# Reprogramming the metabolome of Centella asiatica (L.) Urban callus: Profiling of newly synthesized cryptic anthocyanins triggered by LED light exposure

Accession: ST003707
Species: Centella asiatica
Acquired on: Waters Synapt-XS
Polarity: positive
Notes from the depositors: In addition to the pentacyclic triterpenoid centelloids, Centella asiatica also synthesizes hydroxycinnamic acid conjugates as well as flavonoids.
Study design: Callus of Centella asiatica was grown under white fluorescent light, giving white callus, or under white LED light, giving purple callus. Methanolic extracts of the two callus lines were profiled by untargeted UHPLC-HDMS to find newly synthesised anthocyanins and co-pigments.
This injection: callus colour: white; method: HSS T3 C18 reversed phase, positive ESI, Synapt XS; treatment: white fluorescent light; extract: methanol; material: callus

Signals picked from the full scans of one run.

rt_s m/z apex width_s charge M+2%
344 249.084 3.0e3 5 1 -
344 677.314 2.0e3 2 - -
344 181.103 1.0e3 4 1 -
344 408.167 1.6e3 3 1 -
350 261.148 2.3e3 3 1 -
353 502.197 7.4e2 3 - -
356 502.196 7.4e2 2 1 -
357 195.131 1.2e3 3 1 -
358 428.182 1.6e3 3 1 -
359 408.167 2.6e4 3 1 2
362 237.146 1.4e3 3 1 -
363 303.136 5.4e3 3 1 -
363 361.144 4.5e3 2 - -
363 231.071 9.3e2 4 - -
363 356.189 3.0e3 3 1 -
364 321.148 2.5e3 4 1 -
364 261.169 2.5e3 3 - -
365 474.152 1.1e3 3 1 13
366 298.124 2.9e3 2 - -
367 392.138 1.1e3 2 - -
368 502.243 1.1e3 2 1 12
369 283.191 1.9e3 3 1 -
370 265.180 1.2e3 3 - -
376 279.120 1.5e3 40 - -
377 359.130 1.1e3 4 1 -
378 394.172 3.4e3 3 1 5
378 399.127 1.7e3 4 1 -
379 341.118 9.5e2 3 - -
381 190.068 1.5e3 3 1 -
382 436.185 1.6e3 3 1 -
382 441.142 2.5e3 3 1 8
382 419.159 6.9e2 3 - -
384 325.122 1.6e3 28 - -
386 279.120 1.5e3 41 - -
387 502.243 1.5e3 2 1 8
387 414.143 8.2e2 3 - -
390 660.233 1.5e3 3 1 13
391 217.118 1.8e3 3 - -
392 229.139 1.2e3 5 - -
392 426.239 2.0e3 3 1 -
392 394.172 9.6e2 3 1 -
393 399.128 1.2e3 3 1 12
393 287.119 7.5e2 3 1 -
394 259.131 7.5e2 2 1 -
394 350.204 1.7e3 3 - -
394 259.133 8.8e2 3 - -
395 295.155 2.9e3 3 1 -
396 195.132 1.4e3 3 - -
396 213.144 6.8e2 3 - -
397 401.145 8.0e2 5 1 -
398 413.182 8.2e2 2 1 -
400 261.148 3.6e3 2 1 -
400 361.174 1.1e3 3 - -
400 447.182 9.0e2 3 1 -
403 363.106 9.2e2 3 - -
403 358.150 1.0e3 3 - -
403 697.227 2.5e3 6 1 -
405 303.114 2.1e3 3 1 -
405 326.175 2.2e3 3 - -
405 331.131 1.6e3 3 1 -
405 231.072 7.7e2 3 - -
412 377.120 1.5e3 3 - -
412 731.249 1.2e3 3 - -
412 355.136 3.4e4 3 1 3
412 163.054 7.1e3 3 1 -
414 441.145 8.8e2 3 - -
414 261.149 8.2e3 3 1 -
414 401.143 4.0e3 3 1 4
414 396.187 2.5e3 3 1 -
417 213.144 8.3e2 3 - -
417 302.178 7.3e2 5 1 -
417 449.152 2.6e4 6 1 4
418 280.108 4.4e3 3 1 3
419 287.082 1.9e3 3 - -
419 231.134 1.5e3 2 1 -
420 279.166 7.1e2 3 - -
421 391.124 6.9e2 3 - -
426 229.177 2.8e3 2 1 -
428 197.148 6.2e3 2 1 -
429 398.146 1.6e3 4 1 -
429 177.071 1.5e3 3 1 -
429 403.101 6.9e2 4 - -
430 195.084 1.3e3 3 - -
430 363.106 1.3e3 3 1 5
431 243.156 1.8e3 2 - -
431 388.222 1.0e3 3 1 -
431 331.129 7.4e2 3 - -
431 326.176 1.1e3 3 - -
432 364.158 1.3e3 3 - -
432 369.113 8.6e2 3 - -
433 227.160 7.4e2 2 - -
433 163.054 7.2e2 2 - -
434 509.225 3.4e3 2 1 6
434 339.198 2.2e3 3 - -
434 229.176 1.2e3 3 1 -
435 197.148 1.2e4 2 1 2
436 302.142 7.8e2 3 - -
436 391.242 7.7e2 3 - -
437 433.169 8.0e2 3 - -
439 389.177 1.0e3 3 1 -
439 367.194 9.7e2 3 1 -
439 243.156 1.4e3 3 - -
441 507.215 8.9e2 2 1 -
441 502.260 7.7e2 2 1 -
442 433.153 1.6e3 5 - -
444 229.122 1.6e3 2 1 -
444 423.135 7.9e2 3 - -
447 227.160 4.1e3 2 1 -
449 537.165 7.6e2 5 - -
449 553.172 4.3e3 2 1 -
450 535.160 1.4e4 5 1 -
451 272.138 7.5e2 2 - -
451 713.222 1.2e3 2 1 -
453 410.148 9.2e2 2 - -
455 463.168 3.0e3 5 - -
455 365.169 1.0e3 2 1 12
457 447.181 3.6e3 2 1 5
458 404.194 9.1e2 2 - -
460 177.072 1.0e3 3 1 -
461 310.121 6.3e3 3 1 3
461 516.262 1.5e3 2 1 12
461 447.183 2.2e3 2 1 7
463 229.122 1.5e3 2 - -
465 553.166 1.1e3 1 - -
465 538.168 1.0e3 6 - -
466 245.209 1.1e3 2 1 -
466 538.165 9.4e2 2 - -
466 535.160 1.8e5 5 1 4
466 287.083 1.5e3 5 1 -
466 553.172 1.3e3 4 1 -
469 429.143 9.5e2 3 1 -
470 166.103 8.9e2 2 - -
472 506.237 8.8e2 3 1 -
472 337.124 3.5e3 3 1 -
472 163.054 7.4e2 3 - -
472 423.220 3.5e3 2 1 9
472 445.203 1.8e3 3 1 -
473 293.144 1.2e3 2 1 -
474 559.162 1.9e3 3 1 8
474 193.104 2.0e3 2 1 -
474 447.184 1.4e3 2 1 6
475 481.177 2.6e3 3 1 4
475 476.221 2.0e3 2 - -
476 305.131 1.4e3 2 1 -
479 209.148 9.1e2 2 - -
480 451.165 2.2e3 3 1 -
480 446.208 2.0e3 3 1 -
480 163.091 1.2e3 2 - -
480 411.165 7.3e2 2 1 -
482 209.149 1.4e3 2 - -
484 549.177 8.0e2 4 - -
485 389.084 1.1e3 3 - -
485 384.129 2.9e3 3 1 -
485 181.067 1.6e3 3 1 -
485 163.055 1.3e3 3 - -
485 537.173 1.3e3 3 - -
487 519.163 7.9e3 4 1 6
488 467.161 8.5e2 2 1 -
488 462.205 9.7e2 2 - -
491 231.071 1.0e3 3 1 -
491 340.192 3.0e3 2 1 -
491 345.148 2.3e3 3 1 -
491 386.145 1.1e3 2 - -
492 209.148 2.7e3 2 1 -
492 395.132 2.2e3 2 1 -
492 355.135 1.0e3 2 1 -
492 197.100 1.1e3 3 - -
492 179.087 9.6e2 2 - -
492 390.177 9.0e2 3 1 -
492 480.214 1.2e3 2 1 -
493 470.204 6.8e2 2 - -
495 636.199 2.6e3 3 1 12
495 579.190 1.9e3 8 1 -
496 759.283 1.2e3 2 1 17
496 369.153 3.1e4 2 1 2
496 177.072 8.2e3 3 1 3
496 391.137 1.9e3 3 - -
496 186.073 7.4e2 2 - -
496 454.274 1.2e3 3 - -
496 459.228 1.9e3 3 1 9
496 454.271 1.4e3 3 - -
497 316.252 5.1e3 2 1 2
497 605.244 1.4e3 2 1 9
497 549.177 1.7e4 5 1 5
499 480.215 1.5e3 3 1 -
500 722.208 8.3e2 3 1 -
501 413.177 1.7e3 2 1 6
501 511.191 1.6e3 2 1 8
502 506.235 2.3e3 2 1 5
502 349.161 7.7e2 3 1 -
503 347.181 7.7e2 3 - -
503 595.259 7.0e2 3 - -
503 636.199 1.8e3 3 1 12
503 579.183 7.9e2 1 1 7
504 279.195 1.5e3 3 - -
504 822.282 2.0e3 5 1 16
504 908.287 9.6e2 3 - -
505 529.252 1.3e3 2 - -
507 480.215 1.3e3 2 - -
507 211.164 2.1e3 2 1 -
